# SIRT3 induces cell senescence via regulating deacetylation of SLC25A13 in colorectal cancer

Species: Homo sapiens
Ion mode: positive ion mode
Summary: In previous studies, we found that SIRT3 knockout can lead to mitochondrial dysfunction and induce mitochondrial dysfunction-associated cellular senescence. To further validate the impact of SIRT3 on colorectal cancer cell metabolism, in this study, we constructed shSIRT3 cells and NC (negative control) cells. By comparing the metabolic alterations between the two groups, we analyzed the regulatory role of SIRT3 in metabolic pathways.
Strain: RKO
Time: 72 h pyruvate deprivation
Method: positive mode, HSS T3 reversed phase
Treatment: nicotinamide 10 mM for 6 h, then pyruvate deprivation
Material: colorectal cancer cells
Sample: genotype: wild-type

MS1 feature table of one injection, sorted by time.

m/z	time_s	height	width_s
198.184	738	1.4e6	6
192.083	738	1.4e6	4
209.153	738	1.3e6	8
208.169	738	9.8e5	5
764.518	738	9.0e5	29
295.200	738	8.3e5	3
173.132	738	7.6e5	7
345.219	738	6.9e5	3
163.147	738	6.1e5	6
193.158	738	5.9e5	7
175.147	738	5.2e5	21
151.122	738	3.8e5	10
862.622	738	3.7e5	9
123.099	738	2.3e6	20
136.021	738	2.2e6	39
133.076	738	1.2e6	66
128.107	738	7.6e5	75
181.158	738	7.0e5	6
628.496	738	6.9e5	6
191.142	738	5.9e5	5
211.168	738	4.9e5	5
278.246	738	4.3e5	8
124.091	738	4.1e5	11
235.168	739	3.5e6	4
161.107	739	3.3e6	67
96.842	739	1.2e6	6
147.085	739	8.2e5	26
584.470	739	7.2e5	7
198.127	739	7.2e5	8
172.169	739	6.5e5	4
281.246	739	6.3e5	8
589.426	739	4.3e5	5
99.014	739	4.3e5	4
255.231	740	4.3e6	4
125.090	740	3.8e6	31
372.345	740	3.2e6	4
208.619	740	2.5e6	4
300.288	740	2.3e6	9
317.282	740	1.6e6	10
149.090	740	1.1e6	64
237.220	740	1.1e6	6
345.183	740	8.0e5	4
777.555	740	7.4e5	18
496.419	740	6.7e5	21
112.520	740	3.8e5	4
226.215	740	3.6e5	11
206.189	741	2.0e6	3
612.348	741	1.7e6	5
546.353	741	1.3e6	11
284.293	741	1.2e6	6
540.445	741	8.2e5	7
245.173	741	7.1e5	3
760.610	741	4.2e5	14
158.153	741	3.5e5	7
501.374	742	9.3e5	8
545.400	742	6.7e5	6
704.552	742	5.2e5	17
279.231	742	4.9e5	6
283.281	743	1.5e6	9
570.334	743	1.5e6	5
322.270	743	7.9e5	7
752.515	743	6.4e5	6
79.841	743	5.3e5	16
295.225	743	4.5e5	5
275.122	743	4.1e5	5
476.272	744	3.0e6	7
102.128	744	1.7e6	20
457.347	744	1.0e6	6
313.272	744	9.3e5	7
299.257	744	6.8e5	4
413.322	744	5.8e5	17
436.280	744	5.6e5	8
368.314	744	5.1e5	10
89.507	745	4.6e6	10
320.254	745	3.9e6	5
258.241	745	3.2e6	6
339.288	745	2.4e6	7
444.306	745	2.2e6	3
343.330	745	6.6e5	4
531.324	745	6.1e5	6
176.126	745	5.3e5	26
99.014	745	3.9e5	7
140.027	745	3.6e5	19
370.330	745	2.5e6	7
502.288	745	2.1e6	7
450.296	745	1.4e6	7
352.229	745	1.3e6	4
328.319	745	1.1e6	5
413.264	745	9.2e5	7
392.311	745	7.5e5	9
75.100	745	4.2e5	3
332.293	746	6.4e5	6
297.241	746	3.6e5	12
383.202	747	4.0e6	4
372.345	747	4.0e6	4
147.087	747	1.5e6	4
394.327	747	1.4e6	4
354.335	747	6.9e5	4
276.267	747	5.5e5	61
493.311	747	4.6e5	4
